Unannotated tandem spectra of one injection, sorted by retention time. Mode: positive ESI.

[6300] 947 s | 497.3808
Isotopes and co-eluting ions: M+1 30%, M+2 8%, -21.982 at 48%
mz & Abund \\
53.9154 & 2160 \\
53.9675 & 1908 \\
103.0575 & 2402 \\
134.9631 & 2656 \\
272.9309 & 2922 \\
284.7235 & 2895 \\
497.3787 & 9999 \\

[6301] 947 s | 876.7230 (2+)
mz & Abund \\
69.0698 & 511 \\
86.0963 & 1057 \\
95.0853 & 424 \\
184.0731 & 9999 \\
577.5131 & 451 \\
584.5325 & 402 \\
626.9691 & 401 \\
647.8486 & 475 \\

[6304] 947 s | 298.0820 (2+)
mz & Abund \\
282.0502 & 940 \\
284.0302 & 1832 \\
300.0614 & 9999 \\

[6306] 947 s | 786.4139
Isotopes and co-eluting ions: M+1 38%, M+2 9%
mz & Abund \\
184.0726 & 9999 \\
213.9232 & 6620 \\
308.2732 & 7802 \\
631.8353 & 7900 \\
644.1057 & 8163 \\
705.8423 & 7602 \\
786.4073 & 8568 \\

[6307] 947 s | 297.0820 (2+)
mz & Abund \\
281.0501 & 960 \\
283.0298 & 1734 \\
299.0609 & 9999 \\

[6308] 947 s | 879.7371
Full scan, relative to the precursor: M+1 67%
mz & Abund \\
86.0962 & 935 \\
184.0729 & 9999 \\
362.9590 & 460 \\
386.1367 & 474 \\
409.0349 & 449 \\
412.7571 & 482 \\
504.6975 & 537 \\
571.5084 & 499 \\
588.9055 & 563 \\
879.7385 & 1124 \\

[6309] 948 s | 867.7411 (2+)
mz & Abund \\
69.0699 & 2546 \\
71.1195 & 2274 \\
77.5077 & 2705 \\
81.0693 & 2649 \\
108.5995 & 2129 \\
116.5439 & 2408 \\
120.4743 & 2661 \\
127.9014 & 2434 \\
145.6918 & 2881 \\
166.0605 & 2744 \\
355.0491 & 2920 \\
355.5268 & 2795 \\
384.5909 & 3813 \\
395.5158 & 2766 \\
622.9438 & 3071 \\
867.7291 & 9999 \\

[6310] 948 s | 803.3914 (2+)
mz & Abund \\
62.1158 & 3884 \\
66.1199 & 4165 \\
70.4930 & 4123 \\
87.6274 & 4484 \\
91.9979 & 9999 \\
189.7339 & 5322 \\
210.1571 & 5102 \\
245.6484 & 6025 \\
306.0558 & 4931 \\
358.8923 & 5375 \\

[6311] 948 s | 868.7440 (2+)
mz & Abund \\
86.5353 & 1711 \\
95.0856 & 2380 \\
104.9922 & 9999 \\
114.7116 & 1941 \\
157.1498 & 1897 \\
174.2052 & 2027 \\
246.4100 & 2258 \\
868.7339 & 3488 \\

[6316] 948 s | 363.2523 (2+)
mz & Abund \\
57.0700 & 9813 \\
149.0231 & 9999 \\

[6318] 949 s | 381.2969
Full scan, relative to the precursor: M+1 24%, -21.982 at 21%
mz & Abund \\
152.1429 & 2190 \\
185.1607 & 2292 \\
192.9937 & 2337 \\
248.9537 & 2124 \\
381.2952 & 9999 \\

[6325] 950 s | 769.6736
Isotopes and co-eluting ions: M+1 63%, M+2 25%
mz & Abund \\
89.0990 & 1111 \\
98.0721 & 1199 \\
116.0351 & 1150 \\
184.0727 & 2263 \\
197.0110 & 1726 \\
213.0057 & 4094 \\
214.9175 & 1144 \\
214.9853 & 4087 \\
229.0008 & 9999 \\
247.0114 & 2060 \\
320.9115 & 1479 \\
344.8506 & 1195 \\
459.7741 & 1302 \\
542.4908 & 1360 \\
640.8643 & 1361 \\
710.1628 & 1262 \\
769.6709 & 2252 \\

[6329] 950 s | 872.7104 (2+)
mz & Abund \\
86.0961 & 625 \\
184.0730 & 9999 \\

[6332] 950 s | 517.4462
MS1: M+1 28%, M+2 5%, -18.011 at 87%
mz & Abund \\
59.9465 & 5624 \\
102.0146 & 6625 \\
135.0549 & 6484 \\
199.9503 & 5956 \\
246.1019 & 7050 \\
283.0681 & 9999 \\
369.8963 & 6596 \\

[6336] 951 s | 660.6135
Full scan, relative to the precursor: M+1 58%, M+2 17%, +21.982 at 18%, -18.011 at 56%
mz & Abund \\
153.0027 & 1754 \\
155.0183 & 2021 \\
171.0137 & 9999 \\
391.3037 & 2922 \\
421.7206 & 425 \\
612.0425 & 427 \\
642.6728 & 842 \\
643.5887 & 2037 \\

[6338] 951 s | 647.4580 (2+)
mz & Abund \\
53.6642 & 641 \\
55.8116 & 748 \\
57.0700 & 2357 \\
57.1321 & 665 \\
84.7296 & 900 \\
135.4096 & 953 \\
147.1167 & 1067 \\
151.8089 & 922 \\
198.3254 & 1063 \\
247.3845 & 897 \\
291.1138 & 1007 \\
347.1756 & 2365 \\
441.2898 & 2043 \\
461.4719 & 936 \\
477.0055 & 1025 \\
647.4538 & 9999 \\

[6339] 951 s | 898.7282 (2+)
mz & Abund \\
86.0963 & 846 \\
146.9817 & 427 \\
184.0729 & 9999 \\

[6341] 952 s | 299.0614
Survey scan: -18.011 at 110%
mz & Abund \\
91.0572 & 1525 \\
108.8833 & 530 \\
227.0393 & 1267 \\
267.0176 & 678 \\
268.9954 & 2326 \\
283.0474 & 4580 \\
285.0270 & 9999 \\
288.1818 & 577 \\
299.0613 & 3208 \\

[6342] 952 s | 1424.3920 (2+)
mz & Abund \\
105.4632 & 659 \\
109.4371 & 547 \\
121.1691 & 602 \\
124.2414 & 594 \\
126.7311 & 590 \\
149.0445 & 2265 \\
154.5555 & 651 \\
167.0550 & 6191 \\
221.0837 & 2042 \\
225.0420 & 6791 \\
227.0216 & 1335 \\
239.0942 & 8764 \\
283.0292 & 790 \\
285.0074 & 4631 \\
299.0614 & 9999 \\
341.0203 & 661 \\
344.9751 & 1406 \\
355.0699 & 6161 \\
356.8481 & 839 \\
359.0263 & 7162 \\
373.0788 & 727 \\
415.0360 & 1136 \\
418.9952 & 922 \\
429.0864 & 1240 \\

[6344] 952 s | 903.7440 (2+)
mz & Abund \\
86.0961 & 770 \\
184.0732 & 9999 \\
603.5225 & 529 \\

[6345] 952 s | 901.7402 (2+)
mz & Abund \\
67.0543 & 1761 \\
69.0697 & 1313 \\
81.0697 & 2116 \\
83.0854 & 1772 \\
86.0962 & 854 \\
95.0854 & 2237 \\
97.1010 & 1028 \\
107.0850 & 627 \\
109.1008 & 1271 \\
111.1170 & 515 \\
121.1008 & 1027 \\
135.1167 & 1228 \\
146.9808 & 505 \\
184.0730 & 9999 \\
265.2518 & 697 \\
601.5170 & 1789 \\
602.5197 & 4328 \\
603.5283 & 956 \\
604.5334 & 1994 \\

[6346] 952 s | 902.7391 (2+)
mz & Abund \\
67.0541 & 727 \\
69.0700 & 408 \\
81.0696 & 737 \\
83.0856 & 600 \\
86.0960 & 687 \\
87.3497 & 427 \\
95.0852 & 850 \\
96.0886 & 415 \\
97.1013 & 661 \\
111.1169 & 450 \\
121.1012 & 516 \\
135.1164 & 641 \\
184.0731 & 9999 \\
185.0768 & 805 \\
263.3079 & 441 \\
278.8830 & 428 \\
329.4868 & 451 \\
602.5169 & 1290 \\
603.5266 & 1549 \\
604.5352 & 588 \\
605.5414 & 924 \\
793.3113 & 430 \\
904.9819 & 449 \\

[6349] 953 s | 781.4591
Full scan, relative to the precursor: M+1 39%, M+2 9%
mz & Abund \\
57.0700 & 9286 \\
71.0855 & 9730 \\
81.0696 & 6601 \\
83.0853 & 9325 \\
85.1009 & 7441 \\
86.0609 & 4768 \\
91.9921 & 5707 \\
95.0852 & 8422 \\
97.1008 & 7421 \\
123.1167 & 6298 \\
169.9221 & 5576 \\
171.2131 & 5288 \\
195.2169 & 7114 \\
340.0031 & 9999 \\
631.2539 & 6230 \\

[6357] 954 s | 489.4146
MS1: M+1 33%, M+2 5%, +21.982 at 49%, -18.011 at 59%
mz & Abund \\
57.0585 & 7392 \\
66.0038 & 9496 \\
121.1281 & 9657 \\
160.9074 & 9257 \\
176.0327 & 9999 \\
207.9253 & 9291 \\
410.9169 & 9325 \\

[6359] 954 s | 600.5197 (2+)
mz & Abund \\
51.7337 & 1565 \\
56.9936 & 1701 \\
57.0701 & 4663 \\
60.1931 & 1776 \\
60.4415 & 1482 \\
64.0480 & 1620 \\
65.5165 & 1620 \\
67.0542 & 2270 \\
71.0854 & 4582 \\
77.5507 & 2198 \\
81.0697 & 5444 \\
83.0854 & 2251 \\
85.1012 & 3820 \\
89.4404 & 2065 \\
95.0855 & 4367 \\
109.1013 & 2568 \\
112.1451 & 2068 \\
118.4620 & 2053 \\
140.3390 & 1849 \\
155.1429 & 5810 \\
177.1939 & 2225 \\
181.9321 & 1867 \\
183.1730 & 3791 \\
192.4330 & 1953 \\
336.8837 & 1958 \\
383.3131 & 7851 \\
411.3473 & 9999 \\

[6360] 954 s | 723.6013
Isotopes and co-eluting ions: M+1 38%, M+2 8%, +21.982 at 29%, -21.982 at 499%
mz & Abund \\
74.9962 & 799 \\
382.7359 & 953 \\
656.9787 & 913 \\
723.5956 & 9999 \\

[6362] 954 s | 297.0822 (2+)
mz & Abund \\
281.0499 & 940 \\
283.0297 & 1737 \\
299.0609 & 9999 \\

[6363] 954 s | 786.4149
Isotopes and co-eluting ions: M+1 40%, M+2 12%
mz & Abund \\
80.9253 & 5771 \\
116.0524 & 5888 \\
178.2032 & 7543 \\
184.0733 & 9999 \\
188.8019 & 6181 \\
403.1729 & 6445 \\
404.2127 & 6049 \\
484.9701 & 6406 \\
780.3327 & 7465 \\

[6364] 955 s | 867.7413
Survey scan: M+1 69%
mz & Abund \\
81.0467 & 2264 \\
184.0732 & 3547 \\
196.1755 & 2374 \\
241.2897 & 2600 \\
363.4014 & 2986 \\
487.0243 & 2700 \\
563.4984 & 3183 \\
758.0339 & 3244 \\
867.7317 & 9999 \\

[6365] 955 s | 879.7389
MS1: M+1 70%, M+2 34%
mz & Abund \\
61.0403 & 720 \\
88.9643 & 992 \\
96.9395 & 879 \\
121.1009 & 967 \\
184.0728 & 9999 \\
213.0429 & 1204 \\
735.6607 & 1274 \\
879.7265 & 1322 \\

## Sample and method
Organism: Homo sapiens
Mass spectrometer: Thermo Q Exactive Orbitrap
Sample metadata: genotype: wild type; strain: A549; method: reversed phase C18, positive mode; time: 24 hours; material: lung cancer cells; sample source: A549 cell line
Data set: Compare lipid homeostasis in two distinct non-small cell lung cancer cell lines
